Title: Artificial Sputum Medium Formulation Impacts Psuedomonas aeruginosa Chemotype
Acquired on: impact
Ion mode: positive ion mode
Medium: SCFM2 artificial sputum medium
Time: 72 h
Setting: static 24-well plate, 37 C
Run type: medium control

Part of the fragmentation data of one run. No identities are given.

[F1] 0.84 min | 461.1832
128.1019 3
129.1019 5
136.0618 100
167.1098 3
210.0782 14
228.9779 3
232.0614 3
245.0599 3
249.1308 4
252.1086 15
255.1404 3
306.9328 3
316.9708 3
357.1547 3
373.6850 3
405.8222 3
418.2273 3

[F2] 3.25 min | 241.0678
84.0815 3
98.9757 100
99.9803 2
100.0060 2
100.9713 2
112.9651 4
116.9689 2
116.9857 11
128.0502 2
138.0899 2
139.9998 11
156.9772 3
158.9965 3
160.9899 3
168.9034 3
170.0591 2
180.9765 2
197.0480 2
231.1295 2

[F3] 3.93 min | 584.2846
125.0220 4
140.0874 7
145.0535 5
158.8978 4
184.0734 100
185.0746 19
202.0499 4
244.1241 4
249.1060 4
249.1488 4
257.0525 5
291.0879 5
318.9359 5
366.0973 6
371.0876 4
382.0826 4
389.1810 4
399.2397 4
418.9005 4
426.2239 4
445.0615 4
467.2041 5
500.7428 4
514.1763 5
531.2402 5
582.3053 12

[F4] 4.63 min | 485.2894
109.1020 4
143.0856 4
147.1172 4
157.1030 5
158.0808 10
159.1152 7
161.1324 5
169.1022 4
185.1336 7
187.1501 4
198.1125 4
199.1473 11
201.1618 6
209.1310 12
213.1631 13
227.1429 18
227.1779 6
228.1478 3
229.1574 4
241.1957 6
243.1709 4
255.1718 6
295.2407 4
319.2413 23
320.2437 10
337.2522 49
338.2555 20
395.2542 3
412.2844 100
413.2841 33
414.2908 9
424.2528 4
430.2955 16
431.2993 6
468.2469 4
470.2899 16

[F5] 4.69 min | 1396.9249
337.2523 3
412.2846 26
413.2879 7
430.2953 45
431.2982 12
432.3014 2
448.3059 35
449.3085 10
450.3125 2
466.3164 100
467.3192 27
468.3224 4
931.6238 31
932.6273 17
933.6313 5
934.6341 1

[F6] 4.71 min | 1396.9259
337.2524 2
412.2849 27
413.2881 7
430.2951 46
431.2984 12
432.3022 2
448.3059 37
449.3090 9
450.3120 2
466.3162 100
467.3198 27
468.3228 4
931.6237 31
932.6274 16
933.6284 5
934.6329 1

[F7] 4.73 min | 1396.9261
337.2520 3
412.2847 28
413.2883 8
414.2903 1
430.2951 51
431.2982 14
432.3020 2
448.3058 37
449.3086 10
450.3126 1
466.3163 100
467.3189 25
468.3224 4
931.6238 30
932.6269 17
933.6285 5
934.6333 1

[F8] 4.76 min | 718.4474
76.0408 3
136.0675 3
158.0810 5
158.1125 3
184.0689 3
187.1523 3
209.1354 4
211.1461 3
213.1610 3
227.1403 5
229.2044 3
281.1945 3
320.2400 6
337.2523 33
338.2563 6
412.2857 72
413.2862 17
414.2920 5
430.2907 13
431.3029 17
432.3000 4
448.3111 6
449.3056 3
456.2443 4
458.2702 3
466.3148 10
467.3137 3
485.2962 7
485.7901 7
488.2843 3
504.2621 100
505.2683 32
506.2707 11
508.2608 7
509.2573 3
522.2805 4

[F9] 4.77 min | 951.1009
72.0825 1
337.2491 3
412.2845 13
413.2895 6
413.3282 1
414.2935 1
430.2956 12
431.3010 5
448.3058 11
449.3103 2
466.3168 21
467.3198 8
483.3429 1
484.3486 1
488.2982 100
489.3044 18
490.3102 3
504.2656 7
505.2703 1
931.6218 1

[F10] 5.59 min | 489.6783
159.1136 1
184.0701 2
268.0961 23
269.0994 3
280.0639 4
281.0629 2
298.0733 4
299.0794 2
305.0803 13
306.0847 2
307.2419 1
314.0864 12
316.0863 3
319.0957 31
320.1012 2
324.0536 3
328.1018 30
329.0676 1
329.1077 4
330.0956 1
333.1115 100
333.7968 1
334.1158 15
335.1060 3
336.1181 3
342.0636 2
342.1170 64
342.7908 1
343.1204 8
370.0946 6
370.9499 1
371.0995 1
388.1067 3
389.1111 1
412.1114 2
489.6799 14

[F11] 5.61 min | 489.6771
268.0964 29
269.0987 5
280.0651 5
281.0655 1
298.0755 3
299.0784 2
305.0810 16
314.0877 13
316.0869 2
316.6633 1
319.0963 33
320.0976 5
324.0560 3
328.1022 29
329.1032 5
333.1114 100
333.2210 1
334.1155 15
335.1094 2
336.1198 1
337.1296 1
342.0663 2
342.1173 61
343.1196 8
344.1138 2
360.0791 1
370.0958 6
388.1074 3
412.1060 2
416.1365 1
489.6778 20

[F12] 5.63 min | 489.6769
268.0960 24
269.0994 4
280.0629 4
283.1004 2
298.0754 5
305.0813 14
306.1066 1
314.0845 18
315.0895 2
316.0860 3
319.0956 29
320.0977 3
324.0543 1
328.1017 26
329.1040 2
333.1115 100
334.1158 11
336.1193 1
342.0653 2
342.1166 63
343.1195 7
344.1125 2
370.0958 6
371.0984 1
388.1108 2
489.6783 12
